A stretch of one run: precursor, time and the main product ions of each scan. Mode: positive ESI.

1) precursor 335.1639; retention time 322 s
```
335.1626 ... 100.0
275.1558 ... 4.8
325.4028 ... 4.1
302.0682 ... 3.8
107.0897 ... 3.7
309.0941 ... 3.7
243.1197 ... 3.4
248.9065 ... 3.2
155.1454 ... 3.1
166.0455 ... 3.0
331.9014 ... 3.0
331.2239 ... 2.9
231.1003 ... 2.8
316.0894 ... 2.8
```

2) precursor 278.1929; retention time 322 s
```
278.1901 ... 100.0
233.1333 ... 35.1
155.0909 ... 29.2
179.0934 ... 14.6
204.1004 ... 12.9
129.0753 ... 12.1
161.1044 ... 12.1
105.0773 ... 11.8
107.0912 ... 11.8
203.0902 ... 11.2
155.0597 ... 10.7
177.1737 ... 10.7
223.0958 ... 9.8
130.0719 ... 9.6
```

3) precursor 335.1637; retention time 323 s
```
335.1653 ... 100.0
333.1570 ... 3.3
314.9409 ... 3.3
308.0992 ... 3.2
328.2967 ... 2.8
321.8783 ... 2.5
315.2326 ... 2.4
299.2060 ... 2.3
333.0381 ... 2.2
171.1542 ... 2.1
292.1421 ... 2.1
113.0964 ... 2.0
117.0506 ... 2.0
301.8706 ... 2.0
```

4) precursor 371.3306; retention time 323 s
```
268.2650 ... 100.0
371.3311 ... 25.2
269.2705 ... 18.9
339.7119 ... 7.3
369.2522 ... 7.3
352.1669 ... 6.3
349.0438 ... 6.1
131.0572 ... 6.0
338.9980 ... 6.0
355.9611 ... 5.8
369.2889 ... 5.8
349.1796 ... 5.3
156.0963 ... 4.9
127.0758 ... 4.8
```

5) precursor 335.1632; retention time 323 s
```
335.1640 ... 100.0
117.0724 ... 12.5
333.1999 ... 8.2
333.1474 ... 7.2
215.1336 ... 5.6
95.0929 ... 5.4
313.2160 ... 4.3
333.1183 ... 4.2
220.0344 ... 4.1
299.9054 ... 4.1
223.8957 ... 4.0
257.1376 ... 4.0
287.1115 ... 3.6
198.9927 ... 3.5
```

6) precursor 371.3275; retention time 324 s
```
268.2665 ... 100.0
269.2674 ... 33.8
359.3959 ... 6.1
320.2205 ... 5.4
223.0986 ... 5.2
268.2281 ... 5.2
335.0552 ... 5.2
228.0253 ... 4.5
350.1599 ... 4.5
351.8845 ... 4.5
155.0047 ... 4.4
197.1137 ... 4.4
229.9221 ... 4.4
265.1333 ... 4.4
```

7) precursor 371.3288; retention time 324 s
```
268.2659 ... 100.0
269.2668 ... 19.2
331.2302 ... 10.9
361.0195 ... 6.6
211.0740 ... 6.1
115.0393 ... 5.2
83.0905 ... 5.1
252.1393 ... 5.1
268.2224 ... 5.1
127.1538 ... 5.0
147.1081 ... 5.0
369.2674 ... 5.0
211.8495 ... 4.6
326.0138 ... 4.6
```

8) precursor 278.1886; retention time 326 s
```
278.1922 ... 100.0
233.1343 ... 16.5
245.1315 ... 14.3
191.0926 ... 12.8
106.0782 ... 11.9
202.0793 ... 10.8
257.1269 ... 10.8
192.0923 ... 7.6
91.0568 ... 7.4
129.0719 ... 7.4
145.0887 ... 6.9
217.1079 ... 6.9
203.0926 ... 6.7
240.0988 ... 6.7
```

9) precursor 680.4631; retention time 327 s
```
680.4633 ... 100.0
336.1203 ... 7.5
176.0974 ... 4.3
331.2934 ... 3.3
494.8541 ... 3.3
412.2495 ... 3.2
320.9877 ... 3.1
347.0792 ... 3.1
387.2364 ... 3.1
664.2996 ... 3.1
656.9614 ... 2.9
558.0022 ... 2.7
473.8577 ... 2.6
175.1320 ... 2.6
```

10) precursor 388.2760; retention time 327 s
```
388.2766 ... 100.0
376.0122 ... 33.4
369.2912 ... 24.8
178.0702 ... 23.5
216.1187 ... 22.9
181.1113 ... 22.2
89.0604 ... 21.6
169.0323 ... 20.3
215.0890 ... 20.3
319.1772 ... 20.3
355.0389 ... 19.6
116.0731 ... 18.3
306.0589 ... 18.3
125.0947 ... 17.6
```

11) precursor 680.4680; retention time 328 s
```
680.4639 ... 100.0
336.1242 ... 7.3
677.5128 ... 5.1
676.5111 ... 4.4
198.1240 ... 4.1
211.1426 ... 4.1
233.1317 ... 4.1
678.7696 ... 3.7
460.8491 ... 3.4
77.1013 ... 3.1
597.1763 ... 3.1
133.0878 ... 3.0
102.0201 ... 2.8
612.5958 ... 2.8
```

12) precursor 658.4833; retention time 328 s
```
117.0935 ... 100.0
291.2214 ... 59.8
175.1342 ... 36.4
233.1821 ... 35.1
234.1783 ... 23.7
349.2692 ... 23.4
99.0824 ... 16.8
115.0771 ... 16.1
449.0874 ... 16.1
518.2052 ... 14.1
658.4761 ... 13.7
100.0919 ... 13.4
141.0163 ... 12.7
178.1283 ... 12.4
```

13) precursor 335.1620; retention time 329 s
```
335.1629 ... 100.0
121.1068 ... 2.7
151.1029 ... 2.7
322.0811 ... 2.7
170.1551 ... 2.5
201.0882 ... 2.5
332.9126 ... 2.4
128.0755 ... 2.2
155.9784 ... 2.2
198.1464 ... 2.2
291.8892 ... 2.2
215.0897 ... 2.2
311.1962 ... 2.2
188.0799 ... 2.1
```

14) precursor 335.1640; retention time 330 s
```
335.1631 ... 100.0
316.3217 ... 2.0
227.2016 ... 1.9
203.0523 ... 1.8
305.1983 ... 1.7
219.1497 ... 1.4
312.9843 ... 1.4
258.1831 ... 1.4
220.1555 ... 1.3
264.7336 ... 1.2
306.1365 ... 1.2
321.2493 ... 1.2
113.0590 ... 1.2
130.1250 ... 1.2
```

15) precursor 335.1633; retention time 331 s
```
335.1630 ... 100.0
311.8990 ... 1.6
133.1762 ... 1.2
221.1170 ... 1.2
279.2319 ... 1.2
152.1072 ... 1.2
195.0913 ... 1.1
151.0997 ... 1.1
91.0760 ... 1.0
203.1700 ... 1.0
308.1602 ... 1.0
84.9603 ... 0.9
182.0217 ... 0.9
319.2924 ... 0.9
```

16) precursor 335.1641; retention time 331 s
```
335.1627 ... 100.0
133.0925 ... 2.4
149.1346 ... 2.1
193.9800 ... 1.6
109.1066 ... 1.6
308.0963 ... 1.4
114.0675 ... 1.4
319.2867 ... 1.4
125.0255 ... 1.3
85.1026 ... 1.2
312.1476 ... 1.2
89.0628 ... 1.1
313.3020 ... 1.1
219.1182 ... 1.1
```

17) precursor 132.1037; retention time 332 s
```
86.0988 ... 100.0
132.1034 ... 44.2
87.1018 ... 11.6
105.0326 ... 6.2
122.0249 ... 6.2
```

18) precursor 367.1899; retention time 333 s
```
367.1885 ... 100.0
357.2310 ... 8.4
299.3096 ... 7.5
168.9082 ... 7.2
237.9581 ... 7.2
353.0289 ... 7.2
222.9948 ... 6.8
217.1602 ... 6.3
254.1139 ... 6.3
335.0345 ... 6.3
336.9524 ... 6.3
335.0848 ... 6.1
345.2069 ... 6.1
134.9564 ... 5.9
```

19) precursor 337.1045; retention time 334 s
```
335.1631 ... 100.0
337.1071 ... 96.3
319.2804 ... 9.8
151.1525 ... 5.2
227.1388 ... 4.8
202.1125 ... 4.6
301.2839 ... 4.2
157.1212 ... 4.1
137.0576 ... 3.9
243.1787 ... 3.8
167.1449 ... 3.6
110.0760 ... 3.3
95.0900 ... 3.2
125.1318 ... 3.2
```

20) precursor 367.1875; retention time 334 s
```
367.1889 ... 100.0
365.1498 ... 7.0
365.1794 ... 5.9
365.2278 ... 5.7
139.0413 ... 5.1
265.9790 ... 4.8
305.8591 ... 4.5
350.0822 ... 4.5
141.0711 ... 4.1
305.1919 ... 4.1
345.0075 ... 4.1
343.1819 ... 3.9
351.2478 ... 3.9
102.1007 ... 3.8
```

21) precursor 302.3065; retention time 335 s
```
302.3089 ... 100.0
113.0615 ... 13.6
284.1769 ... 8.7
282.2865 ... 7.9
266.1144 ... 7.7
171.0818 ... 7.4
106.0869 ... 6.9
239.9068 ... 6.7
121.0647 ... 6.2
236.1291 ... 5.9
251.1344 ... 5.9
155.1428 ... 5.6
283.2537 ... 5.4
285.2146 ... 5.1
```

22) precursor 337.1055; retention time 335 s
```
337.1061 ... 100.0
335.1649 ... 86.6
151.1555 ... 12.9
335.2180 ... 12.0
150.9879 ... 11.5
143.0949 ... 10.6
275.9952 ... 9.8
241.2351 ... 9.2
190.0665 ... 8.9
160.0868 ... 8.7
293.0628 ... 8.7
170.1584 ... 8.4
155.0876 ... 8.1
179.0603 ... 8.1
```

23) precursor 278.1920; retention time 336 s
```
278.1924 ... 100.0
117.0705 ... 16.7
159.1153 ... 10.7
218.1112 ... 9.7
109.1041 ... 9.5
233.1418 ... 8.7
262.1658 ... 8.7
262.9813 ... 8.5
156.0106 ... 8.2
215.0903 ... 7.5
201.0450 ... 7.2
272.2346 ... 7.0
215.1229 ... 6.7
178.0808 ... 6.5
```

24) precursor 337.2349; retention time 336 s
```
335.1631 ... 100.0
117.0725 ... 13.2
319.2358 ... 11.4
136.0060 ... 11.1
167.0841 ... 10.8
97.1094 ... 9.9
114.0898 ... 9.0
143.0864 ... 9.0
309.0997 ... 9.0
203.0242 ... 8.7
205.1088 ... 8.7
331.1544 ... 8.7
266.0258 ... 8.4
258.0934 ... 7.8
```

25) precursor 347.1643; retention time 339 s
```
347.1640 ... 100.0
345.1789 ... 8.4
327.2547 ... 7.7
160.1058 ... 6.3
302.0208 ... 6.3
345.0827 ... 6.1
129.0735 ... 6.0
149.1326 ... 6.0
295.0678 ... 6.0
243.0084 ... 5.8
305.2298 ... 5.6
317.0340 ... 5.5
322.2056 ... 5.3
83.0878 ... 5.1
```

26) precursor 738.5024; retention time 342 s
```
738.5074 ... 100.0
668.9681 ... 18.0
172.1026 ... 12.2
296.9770 ... 11.3
335.2183 ... 10.8
175.1339 ... 10.2
485.1571 ... 9.9
483.7871 ... 9.7
731.6067 ... 9.1
579.0216 ... 8.8
185.0969 ... 8.6
621.8636 ... 8.6
446.1062 ... 8.0
682.0062 ... 8.0
```

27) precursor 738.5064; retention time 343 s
```
738.5062 ... 100.0
217.0831 ... 5.3
311.9560 ... 5.3
523.7084 ... 5.3
458.2476 ... 5.0
604.3124 ... 5.0
197.1002 ... 4.8
693.9853 ... 4.8
696.9531 ... 4.8
87.0469 ... 4.7
523.2517 ... 4.7
131.0723 ... 4.4
673.0859 ... 4.3
285.0394 ... 4.1
```

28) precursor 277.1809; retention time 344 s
```
165.0582 ... 100.0
221.1215 ... 55.5
147.0480 ... 36.1
233.1316 ... 30.8
191.0899 ... 28.6
203.1120 ... 18.9
118.9085 ... 17.6
117.0733 ... 17.2
110.0724 ... 16.3
217.1034 ... 16.3
199.0827 ... 15.4
109.9699 ... 15.0
205.1063 ... 15.0
206.1128 ... 15.0
```

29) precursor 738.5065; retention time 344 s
```
738.5095 ... 100.0
648.9178 ... 6.5
89.0621 ... 5.4
614.9623 ... 5.4
679.2944 ... 4.5
247.0867 ... 4.3
129.0742 ... 4.1
203.0415 ... 4.1
386.2905 ... 4.1
401.4873 ... 4.1
717.5736 ... 3.9
161.1040 ... 3.8
313.8761 ... 3.8
105.0730 ... 3.6
```

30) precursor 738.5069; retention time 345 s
```
738.5029 ... 100.0
530.0204 ... 5.7
350.1970 ... 5.3
219.2189 ... 4.6
232.9637 ... 4.6
294.0839 ... 4.6
107.0896 ... 4.4
436.1818 ... 4.3
429.2091 ... 4.2
124.0823 ... 4.1
589.5642 ... 4.1
593.9216 ... 4.1
703.8999 ... 4.0
735.5554 ... 4.0
```

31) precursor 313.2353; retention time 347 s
```
313.2374 ... 100.0
268.0996 ... 15.6
295.2472 ... 8.2
182.1035 ... 8.0
208.1543 ... 7.6
299.2298 ... 6.5
197.1166 ... 6.3
280.2351 ... 6.3
293.2212 ... 6.1
115.0537 ... 5.6
268.0116 ... 5.4
121.1029 ... 5.0
128.0727 ... 4.8
131.0898 ... 4.8
```

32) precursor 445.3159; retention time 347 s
```
445.3147 ... 100.0
419.1764 ... 11.5
443.3365 ... 11.1
437.1969 ... 10.5
175.1429 ... 7.6
197.1105 ... 7.6
443.2314 ... 6.7
210.1197 ... 6.5
313.2733 ... 6.5
177.1371 ... 6.1
412.2036 ... 5.9
424.0457 ... 5.9
206.9923 ... 5.7
188.1544 ... 5.5
```

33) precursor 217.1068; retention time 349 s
```
217.1054 ... 100.0
179.1166 ... 7.7
174.0808 ... 7.3
159.1131 ... 7.1
146.1077 ... 6.5
105.0361 ... 6.0
193.1015 ... 5.8
128.0686 ... 5.2
155.9804 ... 5.2
97.1057 ... 4.5
169.0542 ... 4.5
198.1484 ... 4.3
196.9351 ... 4.1
215.0881 ... 3.4
```

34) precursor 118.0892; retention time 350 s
```
118.0899 ... 100.0
91.0574 ... 4.5
115.0566 ... 3.8
```

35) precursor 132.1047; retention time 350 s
```
86.0992 ... 100.0
132.1032 ... 26.4
87.0993 ... 3.4
98.0452 ... 3.3
109.9423 ... 2.0
```

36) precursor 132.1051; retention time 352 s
```
86.0989 ... 100.0
132.1045 ... 51.6
```

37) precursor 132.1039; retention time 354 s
```
86.0986 ... 100.0
132.1064 ... 44.0
87.1012 ... 14.6
82.9831 ... 6.3
114.9505 ... 4.5
122.0235 ... 4.3
```

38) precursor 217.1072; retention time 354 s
```
217.1066 ... 100.0
91.0337 ... 10.2
171.9494 ... 10.2
162.0938 ... 9.3
215.0737 ... 9.3
204.1418 ... 8.7
131.0886 ... 6.2
198.1522 ... 6.2
200.0457 ... 5.9
187.1097 ... 5.0
```

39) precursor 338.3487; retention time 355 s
```
336.1214 ... 100.0
131.0895 ... 55.8
321.3179 ... 50.4
109.1022 ... 25.4
111.1190 ... 24.3
245.1327 ... 17.0
83.0905 ... 16.7
177.1672 ... 16.3
329.2490 ... 16.3
336.3300 ... 16.3
163.1569 ... 14.1
128.1102 ... 13.4
145.0664 ... 13.4
133.0811 ... 12.7
```

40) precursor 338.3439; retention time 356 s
```
338.3411 ... 100.0
336.1183 ... 42.3
131.0877 ... 18.0
83.0890 ... 16.4
319.2897 ... 11.6
121.1041 ... 11.1
129.0730 ... 10.2
321.3092 ... 8.6
336.2837 ... 8.3
97.1065 ... 7.5
125.0852 ... 6.9
100.0785 ... 6.2
111.1203 ... 5.9
106.0370 ... 5.7
```

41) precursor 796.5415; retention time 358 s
```
796.5417 ... 100.0
592.8515 ... 15.4
416.2023 ... 11.6
135.0797 ... 11.3
214.9091 ... 10.4
341.2190 ... 10.4
341.1642 ... 10.1
486.2192 ... 10.1
764.3161 ... 10.1
311.1453 ... 9.8
355.0996 ... 9.8
756.6024 ... 9.8
277.2302 ... 9.5
182.1162 ... 9.2
```

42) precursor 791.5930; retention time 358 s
```
791.5858 ... 100.0
117.0936 ... 78.9
175.1363 ... 59.2
99.0835 ... 34.2
465.3304 ... 28.3
465.3609 ... 28.3
789.4996 ... 27.0
441.7486 ... 25.6
788.5003 ... 25.6
177.1161 ... 24.3
148.1341 ... 23.7
203.1438 ... 21.7
225.1776 ... 21.7
328.0311 ... 21.7
```

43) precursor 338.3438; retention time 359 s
```
338.3423 ... 100.0
336.1230 ... 35.9
97.1038 ... 14.0
321.3160 ... 13.6
83.0875 ... 13.0
95.0881 ... 13.0
331.2178 ... 9.7
249.0604 ... 8.6
123.1180 ... 7.8
303.3043 ... 7.8
114.0975 ... 7.4
195.1112 ... 6.4
319.2958 ... 6.4
101.0839 ... 6.2
```

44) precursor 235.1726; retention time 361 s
```
235.1730 ... 100.0
179.1079 ... 17.0
219.1219 ... 8.0
133.1032 ... 7.6
221.1512 ... 7.6
131.0727 ... 7.4
107.0839 ... 6.2
220.8794 ... 6.2
105.0753 ... 5.5
165.0706 ... 5.5
162.1315 ... 5.3
180.1132 ... 5.1
123.1122 ... 4.8
213.0872 ... 4.8
```

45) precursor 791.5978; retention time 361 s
```
791.5951 ... 100.0
420.3754 ... 27.8
117.0807 ... 27.3
216.0551 ... 21.5
85.1046 ... 18.0
330.7981 ... 18.0
597.2216 ... 17.1
728.2726 ... 17.1
99.0804 ... 16.6
349.2520 ... 16.6
133.0302 ... 15.6
719.1086 ... 15.6
511.3793 ... 15.1
343.3332 ... 14.6
```

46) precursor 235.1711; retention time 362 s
```
235.1711 ... 100.0
91.0518 ... 4.9
148.0864 ... 4.6
199.1119 ... 4.0
151.9774 ... 3.9
192.1096 ... 3.8
107.0874 ... 3.5
193.9986 ... 3.5
179.1037 ... 3.2
177.0474 ... 3.1
218.0972 ... 3.1
156.9754 ... 2.9
167.0315 ... 2.9
204.0906 ... 2.5
```

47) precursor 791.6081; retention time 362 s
```
175.1364 ... 100.0
667.6799 ... 31.0
120.0837 ... 30.2
356.3329 ... 29.5
123.1266 ... 28.7
652.8677 ... 28.7
336.0811 ... 26.4
592.9337 ... 25.6
629.2225 ... 25.6
117.0922 ... 24.8
614.2095 ... 24.8
465.3278 ... 24.0
752.4487 ... 24.0
650.1425 ... 23.3
```

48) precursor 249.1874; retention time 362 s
```
249.1877 ... 100.0
193.1216 ... 13.1
125.0912 ... 7.4
178.0072 ... 5.4
175.0964 ... 4.8
216.1567 ... 4.6
131.0039 ... 4.1
124.0945 ... 3.9
142.0790 ... 3.9
188.0151 ... 3.5
194.1276 ... 3.1
```

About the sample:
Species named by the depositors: Homo sapiens
MS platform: maXis
Study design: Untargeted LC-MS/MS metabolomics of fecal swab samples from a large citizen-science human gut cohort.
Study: AmericanGut3K dataset
